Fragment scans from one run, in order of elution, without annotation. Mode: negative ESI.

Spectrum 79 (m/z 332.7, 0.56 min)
**++++ (>70%)** 126.9
**++ (10-30%)** 332.7

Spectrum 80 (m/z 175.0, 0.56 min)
**++++ (>70%)** 174.9

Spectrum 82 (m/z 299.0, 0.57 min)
**++++ (>70%)** 217.0 126.9
**+++ (30-70%)** 173.0
**++ (10-30%)** 175.0 218.0
**+ (<10%)** 172.8 216.8 216.8 196.9 252.8

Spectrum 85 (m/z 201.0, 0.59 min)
**++++ (>70%)** 157.0
**+++ (30-70%)** 113.0 115.0

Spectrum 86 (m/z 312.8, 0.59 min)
**++++ (>70%)** 126.9

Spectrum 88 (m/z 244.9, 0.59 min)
**++++ (>70%)** 162.9

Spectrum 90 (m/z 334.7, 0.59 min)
**++++ (>70%)** 126.9
**++ (10-30%)** 334.7

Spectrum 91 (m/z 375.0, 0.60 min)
**++++ (>70%)** 217.0
**++ (10-30%)** 175.0 177.9 182.8 180.8
**+ (<10%)** 179.9 162.8

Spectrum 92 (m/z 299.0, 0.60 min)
**++++ (>70%)** 217.0
**+++ (30-70%)** 175.0 126.9 173.0
**++ (10-30%)** 218.0
**+ (<10%)** 182.8 172.8 160.9 101.0

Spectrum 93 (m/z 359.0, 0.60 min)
**++++ (>70%)** 217.0
**+++ (30-70%)** 194.9 201.0 177.0 256.8

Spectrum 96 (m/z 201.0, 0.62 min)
**++++ (>70%)** 157.0

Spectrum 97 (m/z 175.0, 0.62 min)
**++++ (>70%)** 174.9 133.0

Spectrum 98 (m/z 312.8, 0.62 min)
**++++ (>70%)** 126.9

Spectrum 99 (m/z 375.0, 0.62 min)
**++++ (>70%)** 217.0
**++ (10-30%)** 218.0 175.0

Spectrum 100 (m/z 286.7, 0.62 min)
**++++ (>70%)** 286.7
**+ (<10%)** 126.9

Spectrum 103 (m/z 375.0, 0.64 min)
**++++ (>70%)** 217.0
**++ (10-30%)** 173.0

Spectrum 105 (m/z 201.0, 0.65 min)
**++++ (>70%)** 157.0
**+++ (30-70%)** 113.0

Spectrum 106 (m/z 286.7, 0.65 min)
**++++ (>70%)** 286.7
**+ (<10%)** 126.9

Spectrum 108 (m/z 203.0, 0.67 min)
**++++ (>70%)** 175.0
**+++ (30-70%)** 159.0 157.0
**++ (10-30%)** 112.0

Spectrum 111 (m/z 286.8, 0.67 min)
**++++ (>70%)** 286.7

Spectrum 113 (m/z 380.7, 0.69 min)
**++++ (>70%)** 126.9
**++ (10-30%)** 380.7

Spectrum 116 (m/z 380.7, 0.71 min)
**++++ (>70%)** 126.9
**++ (10-30%)** 380.7

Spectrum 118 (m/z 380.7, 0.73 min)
**++++ (>70%)** 126.9
**++ (10-30%)** 380.7

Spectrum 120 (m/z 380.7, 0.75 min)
**++++ (>70%)** 126.9
**++ (10-30%)** 380.7

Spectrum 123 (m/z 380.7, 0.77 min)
**++++ (>70%)** 126.9
**++ (10-30%)** 380.7

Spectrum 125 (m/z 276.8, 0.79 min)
**++++ (>70%)** 126.9
**+++ (30-70%)** 276.8
**++ (10-30%)** 276.8

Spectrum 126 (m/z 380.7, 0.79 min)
**++++ (>70%)** 126.9
**++ (10-30%)** 380.7

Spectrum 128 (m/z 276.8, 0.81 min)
**++++ (>70%)** 126.9
**+++ (30-70%)** 276.8

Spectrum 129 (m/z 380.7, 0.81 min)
**++++ (>70%)** 126.9
**++ (10-30%)** 380.7

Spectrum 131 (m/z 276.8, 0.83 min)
**++++ (>70%)** 126.9
**+++ (30-70%)** 276.8

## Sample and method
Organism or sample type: Asparagopsis taxiformis
MS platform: Bruker timsTOF
Sample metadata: time: Summer; material: gametophyte thalli; sampling year: 2022; temp: 30; fractiontype: H'; sample source: sample
Study: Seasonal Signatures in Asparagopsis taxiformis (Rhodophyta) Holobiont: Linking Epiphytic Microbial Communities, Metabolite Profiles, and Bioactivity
